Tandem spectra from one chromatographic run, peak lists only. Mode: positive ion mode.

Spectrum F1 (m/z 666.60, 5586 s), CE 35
262.36 | 48
268.74 | 75
347.32 | 60
356.11 | 66
379.37 | 51
421.29 | 63
431.44 | 73
463.18 | 54
475.59 | 48
477.17 | 52
479.37 | 177
486.74 | 61
491.37 | 65
493.30 | 87
506.64 | 48
517.57 | 62
525.59 | 72
539.37 | 87
549.50 | 59
567.52 | 72
576.84 | 56
609.40 | 55
621.66 | 71
623.49 | 94
631.38 | 89
639.56 | 53
649.41 | 1000
662.48 | 47

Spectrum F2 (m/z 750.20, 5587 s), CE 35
234.17 | 503
240.87 | 428
267.41 | 400
280.46 | 1000
327.01 | 451
335.34 | 434
409.44 | 464
449.42 | 521
491.05 | 449
519.64 | 412
525.71 | 486
533.83 | 679
592.14 | 717
606.04 | 584
614.49 | 671
616.38 | 405
633.97 | 458
645.45 | 418
659.34 | 609
661.41 | 484
663.07 | 395
672.94 | 369
697.06 | 369
713.31 | 568
714.36 | 860
730.75 | 741
731.61 | 528
732.70 | 744

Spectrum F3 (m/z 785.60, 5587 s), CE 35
253.24 | 237
344.85 | 234
405.66 | 282
447.51 | 217
469.10 | 383
488.93 | 174
502.79 | 157
515.48 | 351
521.47 | 281
523.16 | 210
551.55 | 162
553.30 | 253
563.71 | 210
582.76 | 243
583.85 | 281
597.24 | 296
637.44 | 283
641.61 | 186
651.87 | 301
653.01 | 315
665.25 | 192
669.40 | 1000
677.08 | 210
695.18 | 176
711.65 | 184
726.94 | 244
739.24 | 294
767.72 | 390

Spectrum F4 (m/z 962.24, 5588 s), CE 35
273.00 | 179
321.16 | 370
329.15 | 633
384.38 | 207
387.48 | 506
417.60 | 520
459.43 | 209
516.94 | 373
521.18 | 1000
535.03 | 900
571.65 | 434
591.34 | 265
603.62 | 327
617.68 | 429
620.48 | 834
626.45 | 253
700.20 | 720
710.43 | 224
742.98 | 311
761.52 | 239
777.17 | 492
787.11 | 194
814.18 | 725
822.24 | 254
873.90 | 491
875.46 | 397
917.63 | 301
943.36 | 268

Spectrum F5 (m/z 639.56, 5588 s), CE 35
203.00 | 134
219.11 | 104
279.20 | 115
290.92 | 105
333.20 | 253
369.94 | 227
371.45 | 143
387.34 | 106
388.17 | 210
389.30 | 443
390.43 | 481
406.75 | 519
408.03 | 541
492.05 | 97
510.13 | 100
515.77 | 138
542.27 | 120
567.55 | 140
582.53 | 118
587.32 | 101
594.52 | 98
598.92 | 112
605.09 | 195
611.81 | 245
612.59 | 379
621.52 | 630
622.52 | 1000
623.37 | 114

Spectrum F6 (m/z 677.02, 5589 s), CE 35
248.02 | 418
292.05 | 206
309.31 | 205
339.55 | 216
360.93 | 278
363.33 | 297
377.18 | 269
403.38 | 270
415.40 | 327
419.26 | 345
494.02 | 318
519.37 | 385
546.68 | 240
547.30 | 506
557.38 | 524
587.52 | 441
589.52 | 570
593.61 | 268
605.31 | 344
607.43 | 224
611.81 | 241
612.66 | 225
622.88 | 541
623.55 | 359
640.72 | 530
658.53 | 1000
659.36 | 753
676.79 | 570

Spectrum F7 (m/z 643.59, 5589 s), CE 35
271.00 | 231
293.68 | 436
297.39 | 129
335.40 | 792
336.24 | 245
357.12 | 215
367.24 | 282
372.23 | 136
374.11 | 156
387.31 | 217
393.29 | 244
407.77 | 266
409.27 | 132
411.18 | 256
415.33 | 142
485.09 | 207
511.29 | 150
545.71 | 130
555.51 | 309
557.30 | 230
569.49 | 252
583.56 | 212
599.63 | 150
602.11 | 135
607.16 | 257
610.24 | 182
625.63 | 1000
626.31 | 163

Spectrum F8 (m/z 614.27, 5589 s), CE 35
227.15 | 447
250.99 | 194
278.30 | 119
309.31 | 266
311.61 | 182
326.26 | 170
358.96 | 154
377.39 | 195
392.78 | 130
407.20 | 169
408.82 | 175
410.99 | 196
423.35 | 126
441.46 | 122
508.49 | 136
509.61 | 136
533.51 | 134
546.04 | 140
554.61 | 192
565.19 | 339
567.09 | 200
567.79 | 494
568.79 | 174
572.55 | 150
583.13 | 122
595.68 | 467
596.65 | 641
597.38 | 1000

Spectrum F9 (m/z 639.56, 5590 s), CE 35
226.91 | 88
249.11 | 117
250.36 | 79
282.35 | 126
283.49 | 96
371.10 | 351
372.27 | 77
388.27 | 125
389.39 | 351
390.25 | 451
407.02 | 276
407.90 | 124
417.79 | 92
430.12 | 104
484.34 | 87
515.80 | 118
563.76 | 146
573.04 | 138
579.03 | 82
580.61 | 160
581.47 | 73
591.43 | 138
604.71 | 131
605.73 | 82
611.33 | 142
621.50 | 319
622.44 | 1000
623.43 | 83

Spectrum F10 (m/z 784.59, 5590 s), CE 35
251.04 | 244
321.14 | 541
357.22 | 507
365.40 | 198
379.19 | 186
407.65 | 352
415.32 | 236
419.33 | 284
429.28 | 243
439.08 | 339
489.79 | 223
512.07 | 165
525.54 | 414
538.99 | 184
541.53 | 191
551.58 | 225
609.52 | 185
613.16 | 210
625.56 | 1000
655.44 | 331
699.32 | 168
725.64 | 241
727.52 | 333
739.56 | 344
749.44 | 540
751.14 | 220
766.76 | 723
767.38 | 295

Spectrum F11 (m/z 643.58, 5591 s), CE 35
207.13 | 223
209.23 | 139
288.09 | 142
335.46 | 269
341.68 | 174
349.92 | 284
359.05 | 140
381.18 | 125
389.52 | 144
433.55 | 183
441.33 | 172
483.75 | 180
499.45 | 132
508.55 | 121
539.01 | 121
541.65 | 161
545.37 | 473
585.53 | 248
586.23 | 239
598.09 | 311
601.52 | 205
607.15 | 349
608.61 | 466
620.04 | 138
625.57 | 1000
626.72 | 675
635.52 | 336
643.82 | 722

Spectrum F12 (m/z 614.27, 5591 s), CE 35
196.97 | 130
227.35 | 1000
237.16 | 220
307.46 | 149
308.82 | 153
352.11 | 141
358.29 | 169
361.33 | 152
373.06 | 159
400.39 | 241
451.70 | 304
457.30 | 197
470.14 | 128
475.10 | 183
487.44 | 131
525.36 | 226
529.19 | 467
547.41 | 164
550.38 | 183
554.74 | 161
555.43 | 128
567.56 | 288
568.76 | 225
578.87 | 267
593.12 | 196
595.68 | 358
596.67 | 614
597.35 | 665

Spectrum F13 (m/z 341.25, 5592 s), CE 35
106.90 | 45
121.06 | 44
134.94 | 46
142.94 | 46
159.01 | 59
169.06 | 34
172.99 | 64
182.88 | 32
247.30 | 59
295.22 | 60
305.19 | 57
323.23 | 1000

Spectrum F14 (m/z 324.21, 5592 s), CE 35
211.98 | 40
268.15 | 1000

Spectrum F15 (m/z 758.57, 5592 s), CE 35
279.16 | 177
280.95 | 422
301.06 | 152
310.91 | 141
331.31 | 378
338.98 | 198
347.53 | 237
370.94 | 211
407.30 | 139
455.49 | 203
476.68 | 509
477.61 | 225
489.22 | 162
501.48 | 175
509.30 | 165
511.22 | 207
529.19 | 302
553.47 | 194
599.38 | 219
607.26 | 163
611.48 | 138
620.55 | 143
643.37 | 169
657.93 | 355
697.57 | 556
701.88 | 535
741.30 | 1000
758.86 | 449

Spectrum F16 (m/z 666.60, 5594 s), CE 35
279.07 | 131
286.73 | 310
337.48 | 229
345.41 | 143
396.49 | 150
446.28 | 254
507.50 | 145
517.74 | 140
523.23 | 211
535.19 | 335
536.35 | 145
538.39 | 229
551.08 | 183
568.09 | 186
574.57 | 148
575.60 | 188
577.51 | 187
598.63 | 271
607.94 | 268
610.34 | 388
617.11 | 254
625.62 | 195
630.45 | 178
631.16 | 314
634.85 | 241
637.83 | 325
648.51 | 1000
649.38 | 377

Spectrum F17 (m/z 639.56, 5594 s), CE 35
190.70 | 62
195.07 | 89
265.09 | 49
311.28 | 91
317.14 | 56
335.43 | 107
359.17 | 48
369.39 | 144
371.16 | 120
387.11 | 126
389.20 | 777
391.23 | 48
394.36 | 45
405.28 | 104
406.87 | 349
411.57 | 48
478.14 | 76
493.38 | 89
518.07 | 67
551.63 | 47
565.43 | 91
602.81 | 91
607.58 | 82
611.47 | 279
621.42 | 1000
622.47 | 72
623.62 | 52
639.63 | 58

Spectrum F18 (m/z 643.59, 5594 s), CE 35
253.98 | 111
265.03 | 94
278.14 | 130
335.40 | 1000
336.38 | 319
365.40 | 211
387.57 | 203
409.47 | 229
443.58 | 222
446.51 | 81
455.39 | 94
461.59 | 87
471.48 | 83
483.44 | 98
511.26 | 129
513.52 | 122
516.45 | 98
525.22 | 102
545.40 | 206
558.64 | 179
562.64 | 90
598.80 | 162
607.27 | 194
607.89 | 173
624.86 | 468
625.67 | 691
626.70 | 117
643.91 | 372

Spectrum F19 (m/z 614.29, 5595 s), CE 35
189.29 | 154
211.27 | 58
223.21 | 76
227.31 | 540
234.80 | 54
282.47 | 79
306.83 | 229
309.04 | 70
315.25 | 85
375.25 | 77
403.14 | 71
447.64 | 75
491.18 | 65
501.87 | 105
508.58 | 63
509.89 | 101
540.05 | 64
545.57 | 74
553.48 | 75
554.33 | 60
555.18 | 138
567.60 | 101
573.61 | 61
579.31 | 216
583.28 | 86
590.56 | 63
595.82 | 375
596.90 | 1000

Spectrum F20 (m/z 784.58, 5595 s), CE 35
255.00 | 418
270.96 | 458
378.94 | 560
389.35 | 670
405.47 | 642
491.43 | 384
504.93 | 402
537.64 | 438
541.05 | 749
574.96 | 688
579.54 | 1000
635.32 | 531
637.28 | 869
649.00 | 322
655.13 | 327
657.69 | 646
665.23 | 381
671.23 | 598
672.66 | 402
685.41 | 348
689.55 | 628
696.02 | 706
696.84 | 613
725.86 | 689
739.31 | 408
753.38 | 624
767.68 | 729
768.57 | 394

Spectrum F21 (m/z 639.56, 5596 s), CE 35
187.11 | 55
190.74 | 44
227.19 | 45
317.16 | 44
323.17 | 68
327.20 | 78
330.84 | 45
369.43 | 90
371.36 | 129
375.11 | 107
377.43 | 42
387.26 | 184
389.33 | 729
390.95 | 76
406.92 | 401
433.47 | 70
455.55 | 66
467.39 | 105
509.26 | 49
553.35 | 50
563.26 | 56
565.29 | 71
572.81 | 45
579.20 | 45
593.28 | 98
611.60 | 85
621.47 | 1000
622.82 | 62

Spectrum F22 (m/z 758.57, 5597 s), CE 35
242.77 | 278
262.95 | 388
312.05 | 527
340.13 | 330
340.86 | 781
365.53 | 295
373.22 | 437
399.45 | 656
405.29 | 240
410.37 | 399
445.60 | 318
489.24 | 333
502.25 | 264
509.85 | 485
566.52 | 225
587.79 | 295
606.72 | 205
663.36 | 426
683.10 | 581
686.07 | 744
699.67 | 212
721.78 | 1000
723.01 | 227
723.81 | 573
724.60 | 204
735.11 | 482
739.78 | 524
740.52 | 474

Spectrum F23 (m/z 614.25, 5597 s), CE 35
227.28 | 1000
271.09 | 137
276.28 | 89
281.37 | 69
297.43 | 85
306.39 | 78
308.65 | 130
323.42 | 158
357.58 | 72
359.01 | 98
365.33 | 72
383.98 | 112
440.86 | 84
495.51 | 105
520.55 | 75
527.63 | 70
534.27 | 72
556.62 | 109
566.49 | 71
567.46 | 69
568.32 | 117
572.41 | 105
578.45 | 170
579.16 | 153
595.33 | 321
596.67 | 496
597.44 | 786
606.53 | 109

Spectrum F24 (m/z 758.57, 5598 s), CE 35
228.18 | 153
249.85 | 257
252.91 | 148
268.08 | 224
322.99 | 242
335.79 | 341
401.15 | 159
415.34 | 151
447.42 | 292
501.32 | 149
515.45 | 254
528.45 | 268
596.52 | 197
645.48 | 370
654.47 | 312
668.93 | 267
683.25 | 212
684.41 | 559
698.01 | 237
699.64 | 240
700.62 | 170
705.40 | 495
711.88 | 473
715.95 | 175
723.38 | 318
739.87 | 1000
740.91 | 531
758.43 | 536

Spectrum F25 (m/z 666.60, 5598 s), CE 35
223.12 | 130
277.36 | 152
337.40 | 176
340.44 | 106
353.23 | 158
371.17 | 110
374.20 | 225
443.35 | 156
475.47 | 140
486.32 | 216
493.17 | 163
503.52 | 124
521.45 | 192
523.28 | 109
577.51 | 154
578.99 | 431
602.30 | 170
607.88 | 119
617.31 | 202
620.34 | 119
624.53 | 291
630.09 | 387
632.29 | 262
634.71 | 108
638.71 | 127
648.36 | 1000
649.13 | 260
650.86 | 132

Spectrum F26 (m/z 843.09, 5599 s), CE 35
302.97 | 204
318.46 | 302
357.31 | 519
430.05 | 509
432.60 | 950
434.01 | 368
446.08 | 451
525.03 | 251
535.52 | 685
551.35 | 345
557.67 | 388
563.36 | 314
583.50 | 419
612.32 | 680
629.74 | 208
652.51 | 341
653.63 | 324
665.40 | 405
684.81 | 793
711.10 | 208
748.12 | 619
751.51 | 1000
756.39 | 647
778.28 | 316
782.63 | 215
784.23 | 220
807.36 | 404
825.24 | 926

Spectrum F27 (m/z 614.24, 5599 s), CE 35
217.13 | 123
227.24 | 1000
247.48 | 87
305.43 | 133
307.54 | 140
315.31 | 88
359.05 | 160
365.72 | 107
375.42 | 113
379.96 | 137
423.42 | 170
464.31 | 126
493.96 | 91
509.08 | 87
518.33 | 100
524.32 | 90
535.50 | 140
551.73 | 110
561.32 | 160
565.25 | 109
567.56 | 101
577.06 | 97
578.44 | 94
579.42 | 214
583.12 | 96
595.28 | 289
596.62 | 646
597.33 | 876

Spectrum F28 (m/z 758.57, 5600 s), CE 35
259.16 | 138
322.49 | 98
329.13 | 96
339.12 | 186
347.28 | 103
378.09 | 102
450.86 | 102
504.24 | 86
530.28 | 132
573.49 | 114
574.41 | 108
575.85 | 157
609.49 | 89
627.06 | 351
632.69 | 223
643.84 | 138
644.46 | 177
655.72 | 179
665.65 | 125
670.03 | 99
675.14 | 255
682.30 | 112
700.98 | 268
711.73 | 120
723.03 | 179
731.75 | 91
740.37 | 1000
758.72 | 397

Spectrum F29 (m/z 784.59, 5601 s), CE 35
278.28 | 145
323.25 | 143
337.03 | 294
435.20 | 163
447.40 | 258
451.51 | 161
463.55 | 145
473.32 | 173
504.40 | 217
514.39 | 166
519.59 | 292
522.31 | 313
549.44 | 153
584.91 | 191
595.30 | 231
653.38 | 310
655.17 | 160
664.89 | 447
671.85 | 458
695.27 | 195
697.37 | 302
699.03 | 221
709.27 | 159
711.31 | 413
725.11 | 492
739.35 | 277
753.41 | 170
767.32 | 1000

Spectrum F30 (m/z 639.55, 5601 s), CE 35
251.11 | 200
369.34 | 192
371.25 | 330
372.38 | 430
387.08 | 294
388.21 | 311
389.23 | 1000
390.26 | 851
393.41 | 240
406.49 | 200
407.24 | 482
409.06 | 216
429.76 | 191
441.28 | 228
449.35 | 228
492.16 | 185
496.30 | 250
536.58 | 349
545.62 | 193
573.11 | 190
581.52 | 194
603.92 | 193
604.72 | 287
611.80 | 270
612.51 | 469
621.55 | 735
622.36 | 801
623.09 | 483

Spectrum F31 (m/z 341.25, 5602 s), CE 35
134.92 | 41
142.97 | 60
159.01 | 41
169.05 | 34
173.08 | 103
187.13 | 39
247.20 | 67
295.18 | 47
305.19 | 64
323.27 | 1000

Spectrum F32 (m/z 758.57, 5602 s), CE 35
261.37 | 146
269.52 | 220
287.08 | 141
293.84 | 146
339.39 | 187
341.05 | 193
389.55 | 193
433.54 | 154
434.48 | 244
439.35 | 315
473.01 | 237
502.43 | 165
523.05 | 182
546.19 | 272
571.50 | 236
587.13 | 315
605.00 | 208
608.22 | 151
643.27 | 372
653.45 | 333
672.13 | 146
699.79 | 238
711.81 | 174
723.60 | 324
735.77 | 676
740.60 | 383
741.65 | 1000
758.81 | 353

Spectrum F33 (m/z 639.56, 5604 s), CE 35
205.03 | 128
288.96 | 243
323.08 | 151
342.15 | 153
360.00 | 143
369.30 | 242
371.31 | 134
387.24 | 472
388.08 | 195
389.23 | 1000
390.50 | 268
405.34 | 212
406.10 | 185
406.93 | 425
407.96 | 284
430.88 | 197
573.59 | 165
580.39 | 255
598.73 | 116
604.00 | 127
605.27 | 261
609.38 | 119
611.21 | 167
612.00 | 203
612.72 | 230
621.70 | 794
622.64 | 919
623.42 | 161

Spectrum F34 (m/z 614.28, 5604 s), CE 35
227.12 | 1000
255.18 | 85
278.10 | 107
307.57 | 124
319.51 | 93
363.14 | 113
377.54 | 145
384.31 | 81
391.60 | 122
400.26 | 101
417.52 | 110
435.51 | 137
439.23 | 168
456.54 | 148
459.51 | 90
473.43 | 85
509.73 | 119
525.19 | 154
526.54 | 85
545.33 | 107
547.25 | 104
567.65 | 287
568.61 | 92
573.40 | 108
578.41 | 185
595.53 | 447
596.34 | 371
597.28 | 977

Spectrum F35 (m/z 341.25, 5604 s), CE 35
134.99 | 57
142.99 | 44
169.05 | 45
173.03 | 82
183.00 | 35
247.26 | 72
295.21 | 39
305.17 | 67
323.31 | 1000

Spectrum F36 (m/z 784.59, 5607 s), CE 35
241.16 | 174
303.91 | 125
334.75 | 154
366.49 | 119
373.11 | 124
417.66 | 295
457.37 | 132
478.95 | 177
493.32 | 289
528.45 | 305
562.35 | 381
564.44 | 244
570.57 | 142
603.18 | 499
624.55 | 127
640.39 | 193
646.42 | 150
686.51 | 149
696.04 | 403
709.63 | 216
716.64 | 288
738.52 | 302
739.91 | 321
747.50 | 298
760.87 | 158
765.83 | 1000
766.83 | 151
768.86 | 187

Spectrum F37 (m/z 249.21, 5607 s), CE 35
94.81 | 44
96.99 | 31
100.81 | 49
109.08 | 48
114.91 | 383
116.94 | 148
137.02 | 36
173.00 | 1000
174.88 | 114
189.20 | 63
190.92 | 36
193.15 | 32
208.01 | 40
231.01 | 237

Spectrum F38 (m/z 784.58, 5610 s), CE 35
265.42 | 109
292.04 | 96
298.18 | 159
366.98 | 136
402.29 | 121
405.60 | 264
447.47 | 136
459.68 | 118
466.17 | 286
489.30 | 254
502.60 | 257
504.67 | 278
509.51 | 125
525.42 | 125
541.13 | 246
543.34 | 161
545.58 | 253
551.23 | 124
592.97 | 108
642.40 | 472
693.16 | 182
716.86 | 96
721.23 | 122
724.29 | 219
738.21 | 323
742.45 | 144
760.02 | 180
766.53 | 1000

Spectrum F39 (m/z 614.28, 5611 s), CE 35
227.33 | 299
307.67 | 139
309.28 | 172
333.45 | 118
339.06 | 126
341.32 | 107
361.58 | 133
376.41 | 115
409.13 | 123
425.12 | 134
451.83 | 118
490.82 | 104
513.15 | 143
521.25 | 145
531.29 | 127
546.57 | 110
554.08 | 118
554.93 | 208
565.53 | 178
567.88 | 207
568.58 | 134
569.52 | 132
573.42 | 173
578.06 | 147
579.22 | 137
591.21 | 152
595.90 | 485
597.27 | 1000

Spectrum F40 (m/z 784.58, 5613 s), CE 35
253.33 | 626
263.29 | 212
283.30 | 234
352.31 | 589
357.26 | 252
409.38 | 341
416.71 | 448
499.71 | 390
502.16 | 501
503.55 | 312
513.73 | 412
561.49 | 165
610.68 | 370
638.36 | 348
666.40 | 224
671.34 | 334
676.04 | 213
681.54 | 224
682.67 | 201
723.38 | 220
724.28 | 1000
726.91 | 165
734.88 | 236
749.10 | 343
765.91 | 326
767.19 | 271
767.99 | 268
768.61 | 165

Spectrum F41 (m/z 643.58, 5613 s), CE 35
223.00 | 453
232.17 | 303
252.90 | 325
277.17 | 254
281.15 | 592
307.21 | 386
335.41 | 986
336.38 | 583
385.12 | 666
389.29 | 410
423.55 | 703
427.38 | 367
437.37 | 259
445.28 | 319
481.37 | 1000
506.29 | 295
511.32 | 516
545.53 | 480
554.95 | 328
561.94 | 511
586.48 | 331
590.22 | 344
597.58 | 356
599.15 | 378
609.18 | 607
625.37 | 803
626.47 | 640
643.79 | 365

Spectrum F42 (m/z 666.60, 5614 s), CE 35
223.06 | 44
225.04 | 54
253.02 | 58
263.23 | 72
363.23 | 45
380.48 | 54
403.13 | 43
406.94 | 58
415.18 | 101
421.27 | 115
425.27 | 88
439.28 | 54
461.67 | 47
465.21 | 49
477.26 | 54
505.42 | 66
509.36 | 43
514.80 | 68
525.42 | 44
537.25 | 129
551.31 | 45
600.42 | 124
605.74 | 85
609.58 | 76
618.61 | 67
633.51 | 78
649.50 | 1000
651.67 | 53

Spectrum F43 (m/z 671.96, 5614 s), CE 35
239.95 | 94
255.06 | 150
258.15 | 103
271.15 | 122
309.21 | 94
310.90 | 104
328.19 | 141
351.52 | 146
353.44 | 237
369.19 | 148
399.08 | 128
419.15 | 162
432.52 | 94
437.62 | 143
451.73 | 104
510.29 | 118
551.44 | 177
567.44 | 182
569.42 | 97
571.44 | 94
578.85 | 120
601.21 | 246
625.79 | 226
626.79 | 231
635.35 | 205
653.34 | 1000
654.42 | 273
655.32 | 184

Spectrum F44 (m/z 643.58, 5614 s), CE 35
186.91 | 199
215.16 | 181
237.22 | 174
280.79 | 186
315.37 | 137
321.46 | 124
336.67 | 175
337.35 | 142
345.55 | 125
365.35 | 144
374.35 | 229
411.30 | 191
439.48 | 154
496.14 | 127
539.14 | 235
543.04 | 145
545.42 | 427
546.50 | 189
551.29 | 147
581.08 | 204
583.34 | 182
584.99 | 181
586.80 | 254
608.69 | 185
612.53 | 176
626.19 | 1000
627.26 | 887
643.65 | 382

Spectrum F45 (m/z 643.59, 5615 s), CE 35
253.04 | 110
265.08 | 118
323.06 | 126
335.62 | 722
336.61 | 113
370.95 | 193
415.35 | 111
435.30 | 110
471.58 | 152
484.79 | 127
497.29 | 123
509.25 | 113
514.81 | 188
528.44 | 135
543.49 | 151
546.04 | 322
555.30 | 344
557.22 | 116
575.95 | 125
583.56 | 231
585.54 | 250
594.13 | 190
598.99 | 138
607.40 | 109
625.52 | 1000
626.44 | 450
627.89 | 120
643.38 | 144

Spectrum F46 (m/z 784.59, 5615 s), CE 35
339.49 | 168
359.07 | 197
422.09 | 252
463.01 | 160
472.37 | 379
473.44 | 138
502.29 | 209
506.43 | 297
515.66 | 583
517.08 | 269
522.51 | 248
555.69 | 220
563.91 | 145
582.26 | 182
583.44 | 358
628.94 | 211
658.83 | 272
702.74 | 169
706.91 | 261
710.20 | 573
718.31 | 134
724.53 | 438
738.29 | 1000
745.56 | 193
747.82 | 718
749.47 | 322
750.13 | 184
766.60 | 511

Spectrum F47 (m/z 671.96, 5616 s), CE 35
225.23 | 159
253.26 | 127
293.30 | 192
313.16 | 120
347.18 | 111
363.32 | 103
395.51 | 112
397.20 | 123
409.41 | 193
411.53 | 101
449.67 | 107
459.36 | 122
467.20 | 174
499.35 | 117
503.08 | 101
557.71 | 162
567.49 | 209
583.04 | 114
594.46 | 142
608.25 | 318
613.14 | 258
618.63 | 151
625.85 | 207
635.30 | 193
636.26 | 233
640.37 | 105
653.45 | 1000
654.66 | 328

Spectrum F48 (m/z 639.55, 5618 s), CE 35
188.97 | 98
205.00 | 74
263.13 | 68
275.09 | 48
283.31 | 82
311.18 | 52
319.21 | 82
357.20 | 56
369.24 | 194
371.35 | 120
387.23 | 214
389.25 | 964
397.48 | 47
405.13 | 80
406.76 | 467
407.45 | 51
409.49 | 75
430.07 | 82
468.99 | 82
493.59 | 52
550.58 | 86
551.28 | 138
565.37 | 151
579.45 | 68
580.74 | 59
590.39 | 103
611.59 | 266
621.55 | 1000

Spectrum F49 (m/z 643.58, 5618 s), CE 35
196.78 | 135
233.61 | 136
266.26 | 166
287.10 | 146
295.30 | 189
308.41 | 168
335.39 | 631
341.30 | 176
367.16 | 320
368.09 | 169
397.40 | 172
411.34 | 308
423.34 | 158
435.38 | 145
495.26 | 406
499.30 | 215
513.58 | 219
515.21 | 223
521.98 | 197
537.53 | 261
545.48 | 1000
580.74 | 157
583.31 | 252
584.49 | 187
615.59 | 250
625.16 | 863
626.14 | 361
643.63 | 835

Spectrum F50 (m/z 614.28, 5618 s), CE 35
227.02 | 383
264.85 | 128
279.34 | 128
304.15 | 145
307.43 | 232
330.53 | 142
359.23 | 142
371.65 | 332
375.84 | 196
383.17 | 141
393.42 | 146
407.25 | 179
501.17 | 191
505.37 | 226
507.68 | 275
524.47 | 165
526.56 | 131
541.83 | 215
564.53 | 131
567.70 | 825
568.80 | 193
572.01 | 161
573.32 | 293
583.46 | 323
585.24 | 280
595.74 | 400
596.52 | 1000
597.43 | 610

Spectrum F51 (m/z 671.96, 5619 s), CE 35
211.21 | 144
239.26 | 120
245.18 | 139
251.36 | 108
265.17 | 130
352.98 | 135
358.17 | 112
373.39 | 136
385.28 | 103
425.72 | 111
441.74 | 113
450.55 | 121
451.35 | 101
468.56 | 124
541.17 | 164
561.50 | 128
567.43 | 206
569.17 | 105
583.11 | 289
604.71 | 129
607.72 | 143
625.41 | 207
627.09 | 361
643.60 | 161
653.60 | 1000
654.88 | 536
655.57 | 197
662.71 | 148

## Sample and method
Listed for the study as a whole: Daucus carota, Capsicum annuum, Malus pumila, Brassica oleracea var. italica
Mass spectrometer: LTQ-FT (Thermo Fisher Scientific)
This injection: organism: Vitis sp.; isolate: KDRI2022_SE62_KP007; tissue: flesh of fruit
Title: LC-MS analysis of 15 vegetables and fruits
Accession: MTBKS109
